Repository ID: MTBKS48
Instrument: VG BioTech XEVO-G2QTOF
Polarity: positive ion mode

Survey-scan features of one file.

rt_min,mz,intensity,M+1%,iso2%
3.56,215.073,6.4e2,-,-
3.56,311.127,5.4e2,-,-
3.56,1182.309,4.2e2,-,-
3.56,397.159,4.1e2,-,-
3.56,1359.331,4.0e2,-,-
3.57,182.986,4.5e2,-,-
3.57,189.129,3.7e2,-,-
3.57,379.099,3.4e2,-,-
3.57,209.154,3.4e2,-,-
3.57,627.154,3.9e2,44,-
3.57,1347.351,5.8e2,-,-
3.57,581.141,4.0e2,-,-
3.57,1181.265,3.9e2,38,-
3.57,128.950,3.6e2,-,-
3.57,191.143,4.9e2,-,-
3.58,169.977,5.9e2,-,-
3.58,757.229,5.0e2,-,-
3.58,433.111,4.5e2,-,-
3.58,154.989,4.1e2,-,-
3.58,219.065,4.0e2,-,-
3.58,182.985,5.1e2,-,-
3.58,1341.339,7.2e2,112,-
3.58,581.151,3.7e2,-,-
3.58,1181.320,5.9e2,25,-
3.59,339.108,7.6e2,-,-
3.59,492.148,6.8e2,-,-
3.59,130.966,6.5e2,-,-
3.59,757.209,4.4e2,-,-
3.59,1376.340,4.3e2,53,-
3.59,208.140,3.3e2,-,-
3.59,1181.276,5.5e2,-,-
3.59,1373.323,4.3e2,-,-
3.59,1360.338,3.5e2,-,-
3.59,1373.353,5.8e2,-,-
3.59,321.095,3.9e2,-,-
3.60,757.219,4.6e2,33,-
3.60,111.021,3.8e2,-,-
3.60,1374.339,5.1e2,-,-
3.60,1182.285,4.9e2,-,-
3.60,251.091,4.2e2,-,-
3.60,339.106,6.3e2,-,-
3.60,1375.361,6.0e2,-,-
3.60,1347.331,3.7e2,-,-
3.61,128.048,3.5e2,-,-
3.61,1373.369,4.9e2,60,-
3.61,177.053,4.1e2,-,-
3.61,197.117,4.4e2,-,-
3.61,147.043,3.4e2,-,-
3.61,130.066,3.3e2,-,-
3.61,1182.310,3.3e2,-,-
3.62,251.089,4.9e2,-,-
3.62,146.055,3.8e2,-,-
3.62,1373.350,6.2e2,-,-
3.63,1374.365,5.2e2,-,-
3.63,182.984,3.8e2,-,-
3.63,145.048,8.5e2,-,-
3.63,186.956,7.0e2,-,-
3.63,161.082,5.2e2,-,-
3.63,1345.332,4.4e2,-,-
3.64,208.069,5.5e2,-,-
3.64,355.116,3.7e2,-,-
3.64,128.951,4.5e2,-,-
3.64,211.131,5.3e2,-,-
3.64,608.157,3.9e2,-,-
3.67,180.047,3.8e2,-,-
3.67,326.063,7.6e2,-,-
3.67,169.976,5.0e2,-,-
3.67,192.040,3.7e2,-,-
3.67,209.153,4.8e2,-,-
3.67,130.967,4.5e2,-,-
3.68,160.076,6.0e2,-,-
3.68,303.133,6.9e2,-,-
3.68,1344.352,3.6e2,-,-
3.68,218.104,5.9e2,-,-
3.69,648.086,5.5e2,-,-
3.69,633.120,3.9e2,26,-
3.70,325.054,5.9e2,-,-
3.70,186.954,4.7e2,-,-
3.70,449.118,4.7e2,-,-
3.70,325.060,4.7e2,-,-
3.70,182.984,3.9e2,-,-
3.70,648.076,8.4e2,51,-
3.70,598.164,4.8e2,-,-
3.70,207.068,3.4e2,-,-
3.71,128.949,3.5e2,-,-
3.71,598.174,7.6e2,-,-
3.71,288.055,6.1e2,-,-
3.71,169.978,4.7e2,-,-
3.71,218.100,4.1e2,-,-
3.71,186.958,4.9e2,-,-
3.71,193.055,3.3e2,-,-
3.72,154.989,3.5e2,-,-
3.72,193.084,3.3e2,-,-
3.72,889.247,6.3e2,-,-
3.73,182.985,3.9e2,-,-
3.73,695.366,8.0e2,-,-
3.73,162.055,9.3e2,-,-
3.73,1343.361,3.5e2,-,-
3.73,696.378,3.4e2,-,-
3.73,696.355,3.2e2,-,-
3.73,514.260,5.0e2,-,-
3.73,890.243,3.5e2,-,-
3.73,451.114,5.1e2,-,-
3.74,303.050,5.2e2,-,-
3.74,633.124,3.4e2,-,-
3.74,597.192,6.9e2,-,-
3.74,514.252,4.8e2,-,-
3.74,435.129,3.8e2,-,-
3.74,890.255,3.8e2,-,-
3.75,149.024,3.5e2,-,-
3.75,627.186,7.9e2,29,-
3.76,164.018,5.8e2,-,-
3.76,172.094,3.7e2,-,-
3.76,565.153,3.2e2,-,-
3.76,231.051,8.2e2,20,-
3.76,105.018,3.5e2,-,-
3.76,465.131,5.7e2,-,-
3.76,741.226,4.0e2,-,-
3.76,193.086,4.0e2,-,-
3.77,317.066,5.6e2,-,-
3.77,235.184,3.9e2,-,-
3.77,975.250,3.4e2,-,-
3.77,172.097,4.7e2,-,-
3.77,741.205,3.3e2,-,-
3.78,154.989,4.0e2,-,-
3.78,575.181,3.8e2,-,-
3.78,975.233,3.6e2,-,-
3.79,450.112,8.6e2,-,-
3.79,741.220,6.6e2,-,-
3.79,361.093,4.6e2,-,-
3.79,111.020,3.4e2,-,-
3.79,465.131,3.4e2,-,-
3.80,130.967,6.8e2,-,-
3.80,172.097,3.7e2,-,-
3.80,611.162,6.2e2,-,-
3.80,207.068,4.6e2,-,-
3.81,595.170,7.2e2,-,-
3.81,315.133,7.8e2,-,-
3.81,182.981,4.8e2,-,-
3.82,625.194,7.0e2,-,-
3.82,288.058,5.3e2,-,-
3.82,449.113,7.5e2,-,-
3.82,110.021,3.5e2,-,-
3.82,207.064,5.6e2,-,-
3.83,128.950,4.6e2,-,-
3.83,741.213,3.5e2,40,-
3.83,611.170,3.2e2,-,-
3.83,625.183,6.3e2,-,-
3.83,154.990,6.1e2,-,-
3.83,186.960,5.9e2,-,-
3.84,595.159,5.3e2,-,-
3.85,433.116,6.3e2,-,-
3.85,220.108,4.7e2,-,-
3.85,287.055,5.7e2,-,-
3.85,162.096,5.0e2,-,-
3.85,151.076,3.4e2,-,-
3.85,128.951,5.6e2,-,-
3.85,449.103,4.2e2,-,-
3.85,109.067,3.7e2,-,-
3.86,207.139,8.3e2,-,-
3.86,182.983,3.8e2,-,-
3.86,310.144,4.4e2,-,-
3.86,799.331,4.1e2,-,-
3.87,799.351,5.1e2,-,-
3.87,463.122,8.5e2,-,-
3.87,169.978,8.2e2,-,-
3.88,595.178,5.4e2,35,-
3.88,186.959,7.7e2,-,-
3.88,207.142,4.0e2,-,-
3.89,1181.291,5.4e2,-,-
3.89,975.251,3.4e2,-,-
3.89,1181.315,3.3e2,-,-
3.89,182.986,5.9e2,-,-
3.89,169.979,6.2e2,-,-
3.89,186.956,7.7e2,-,-
3.90,463.129,4.0e2,-,-
3.90,186.958,9.3e2,-,-
3.90,154.991,5.0e2,-,-
3.90,183.186,6.1e2,-,-
3.90,975.233,4.7e2,-,-
3.90,183.189,4.1e2,-,-
3.91,182.990,4.8e2,-,-
3.91,433.121,4.8e2,-,-
3.91,110.020,3.8e2,-,-
3.92,207.139,4.4e2,-,-
3.92,183.190,3.4e2,-,-
3.93,193.127,4.7e2,-,-
3.94,169.977,6.3e2,-,-
3.94,154.994,3.4e2,-,-
3.95,154.992,3.5e2,-,-
3.95,182.986,5.5e2,-,-
3.96,128.951,6.9e2,-,-
3.96,438.237,5.4e2,-,-
3.96,182.084,5.2e2,-,-
3.96,154.989,4.9e2,-,-
3.97,632.081,4.6e2,-,-
3.97,582.181,4.8e2,-,-
3.97,436.122,4.6e2,-,-
3.97,632.088,6.1e2,38,-
3.98,149.096,4.3e2,-,-
3.98,725.236,5.6e2,-,-
3.98,183.136,5.6e2,-,-
3.98,147.118,5.2e2,-,-
3.98,438.242,4.8e2,-,-
3.98,492.157,4.4e2,-,-
3.98,436.116,5.2e2,-,-
3.98,528.059,3.5e2,-,-
3.98,129.055,7.4e2,-,-
3.98,1158.333,5.0e2,-,-
3.98,436.133,3.8e2,-,-
3.98,85.029,3.7e2,-,-
3.99,288.060,8.6e2,-,-
3.99,182.081,7.4e2,-,-
3.99,582.170,4.2e2,-,-
3.99,674.125,3.7e2,-,-
3.99,186.954,5.4e2,-,-
3.99,182.083,4.2e2,-,-
3.99,225.149,9.1e2,-,-
3.99,725.227,8.3e2,47,-
3.99,498.261,5.1e2,49,-
4.00,977.258,7.6e2,-,-
4.00,189.127,7.3e2,-,-
4.00,1157.331,6.9e2,79,-
4.00,632.095,4.9e2,-,-
4.00,492.144,3.6e2,-,-
4.00,186.961,3.4e2,-,-
4.00,237.068,3.7e2,-,-
4.00,977.281,3.5e2,-,-
4.00,498.255,8.1e2,-,-
4.01,183.135,5.0e2,-,-
4.01,85.028,3.6e2,-,-
4.01,186.954,3.6e2,-,-
4.01,436.133,3.4e2,-,-
4.01,504.199,5.7e2,-,-
4.01,147.044,4.5e2,-,-
4.01,182.987,3.6e2,-,-
4.02,341.140,8.5e2,-,-
4.02,1095.301,4.8e2,-,-
4.02,632.086,4.1e2,-,-
4.02,341.147,5.0e2,-,-
4.02,130.966,4.3e2,-,-
4.02,145.055,5.4e2,-,-
4.02,504.187,3.9e2,-,-
4.03,399.124,5.9e2,-,-
4.03,581.186,8.7e2,-,-
4.03,399.119,5.9e2,-,-
4.03,145.051,5.4e2,-,-
4.03,205.044,9.2e2,-,-
4.03,206.050,7.6e2,18,-
4.03,141.960,3.4e2,-,-
4.04,358.138,7.5e2,-,-
4.04,186.958,5.7e2,-,-
4.04,977.224,4.6e2,-,-
4.04,977.243,7.7e2,-,-
4.04,137.061,7.1e2,-,-
4.04,177.048,3.8e2,-,-
4.04,324.129,3.3e2,-,-
4.04,312.129,3.9e2,-,-
4.05,182.986,4.2e2,-,-
4.05,193.086,5.3e2,-,-
4.05,206.053,5.2e2,-,-
4.05,189.094,4.8e2,-,-
4.05,287.049,3.5e2,-,-
4.05,503.196,9.2e2,-,-
4.05,397.157,6.9e2,-,-
4.05,1005.233,3.2e2,-,-
4.06,977.257,4.6e2,-,-
4.06,303.052,4.8e2,-,-
4.06,610.181,8.8e2,-,-
4.06,206.082,8.5e2,-,-
4.06,461.130,7.3e2,-,-
4.06,189.091,6.1e2,20,-
4.06,363.142,5.9e2,-,-
4.06,580.171,4.1e2,-,-
4.06,317.071,4.0e2,-,-
4.06,360.158,3.4e2,-,-
4.07,503.187,4.0e2,-,-
4.07,370.243,3.2e2,-,-
4.07,465.136,3.8e2,-,-
4.07,220.110,8.5e2,-,-
4.07,169.978,7.1e2,-,-
4.07,462.136,3.4e2,-,-
4.08,206.083,5.7e2,-,-
4.08,207.142,4.3e2,-,-
4.08,147.045,6.0e2,-,-
4.08,111.020,3.5e2,-,-
4.08,110.020,3.8e2,-,-
4.08,154.991,5.2e2,-,-
4.08,171.994,3.9e2,-,-
4.08,976.229,3.3e2,-,-
4.09,202.124,6.6e2,-,-
4.09,579.185,5.8e2,-,-
4.09,128.951,4.6e2,-,-
4.09,122.061,3.9e2,-,-
4.09,461.123,4.8e2,-,-
4.10,128.948,4.2e2,-,-
4.10,325.100,3.2e2,-,-
4.10,171.992,3.6e2,-,-
4.10,251.176,5.0e2,-,-
4.11,177.054,3.4e2,-,-
4.11,292.079,8.7e2,21,-
4.11,182.987,4.0e2,-,-
4.11,499.270,3.5e2,-,-
4.12,182.985,5.9e2,-,-
4.12,130.966,5.7e2,-,-
4.12,274.074,3.8e2,-,-
4.12,154.986,3.7e2,-,-
4.12,344.054,6.3e2,-,-
4.13,433.111,8.7e2,-,-
4.13,310.092,8.1e2,-,-
4.13,237.113,4.3e2,-,-
4.13,397.174,4.0e2,-,-
4.13,373.129,3.4e2,-,-
4.14,186.957,8.5e2,-,-
4.15,356.116,5.3e2,-,-
4.15,343.113,4.2e2,-,-
4.15,155.073,3.7e2,-,-
4.15,489.136,5.4e2,-,-
4.15,343.119,5.7e2,-,-
4.16,128.954,4.5e2,-,-
4.16,336.079,4.1e2,-,-
4.16,123.044,3.7e2,-,-
4.16,337.106,6.9e2,-,-
4.16,541.184,6.1e2,-,-
4.16,137.059,6.1e2,-,-
4.16,489.142,5.5e2,-,-
4.16,186.963,3.5e2,-,-
4.16,471.124,4.0e2,35,-
4.16,441.140,6.3e2,21,-
4.17,457.112,9.4e2,-,-
4.17,498.256,4.7e2,-,-
4.19,154.989,3.7e2,-,-
4.19,207.138,3.6e2,-,-
4.19,210.091,3.3e2,-,-
4.19,186.957,6.9e2,17,-
4.19,512.209,5.5e2,-,-
4.20,169.978,5.4e2,-,-
4.20,154.991,5.0e2,-,-
4.20,190.105,4.9e2,-,-
4.20,124.112,4.9e2,-,-
4.20,512.204,5.6e2,-,-
4.20,337.110,3.7e2,-,-
4.20,182.986,5.9e2,-,-
4.20,471.132,4.3e2,-,-
4.21,201.056,6.1e2,-,-
4.21,350.008,4.0e2,-,-
4.21,436.033,3.9e2,-,-
4.21,392.048,5.6e2,-,-
4.21,335.160,3.7e2,-,-
4.22,356.116,5.6e2,-,-
4.22,350.015,4.4e2,-,-
4.22,110.019,3.8e2,-,-
4.22,735.095,7.9e2,29,-
4.22,337.104,3.4e2,-,-
4.22,350.004,4.4e2,-,-
4.22,129.033,3.4e2,-,-
4.22,527.105,4.7e2,-,-
4.22,471.135,3.5e2,-,-
4.23,193.052,7.9e2,-,-
4.23,363.071,5.3e2,-,-
4.23,369.092,4.7e2,-,-
4.23,1415.231,4.2e2,-,-
4.23,518.130,4.1e2,-,-
4.23,1075.150,7.3e2,62,-
4.23,392.040,6.3e2,-,-
4.23,342.085,5.7e2,-,-
4.23,219.101,3.7e2,-,-
4.23,193.126,4.6e2,-,-
4.23,1416.251,3.7e2,-,-
4.23,350.009,3.2e2,-,-
4.23,736.097,3.9e2,-,-
4.23,619.075,3.5e2,-,-
4.23,547.141,6.0e2,-,-
4.23,503.124,5.4e2,-,-
4.23,1416.218,3.3e2,-,-
4.24,1076.172,7.5e2,-,-
4.24,148.047,4.4e2,-,-
4.24,885.201,3.6e2,46,-
4.24,275.061,3.5e2,-,-
4.24,1183.284,7.8e2,-,-
4.24,457.118,6.4e2,39,-
4.24,514.105,4.5e2,-,-
4.24,229.975,3.4e2,-,-
4.24,633.110,8.6e2,-,-
4.24,209.049,5.8e2,-,-
4.24,681.143,4.6e2,-,-
4.24,384.117,4.3e2,-,-
4.24,1021.266,4.0e2,-,-
4.24,531.118,3.7e2,-,-
4.24,1022.247,3.7e2,-,-
4.24,206.055,3.6e2,-,-
4.24,737.098,3.4e2,-,-
4.24,129.032,3.4e2,-,-
4.24,1415.247,7.1e2,-,-
4.24,209.041,6.7e2,-,-
4.24,192.042,6.7e2,-,-
4.24,1077.168,5.3e2,-,-
4.24,1074.160,3.6e2,-,-
4.24,350.005,3.6e2,-,-
4.24,518.142,5.8e2,-,-
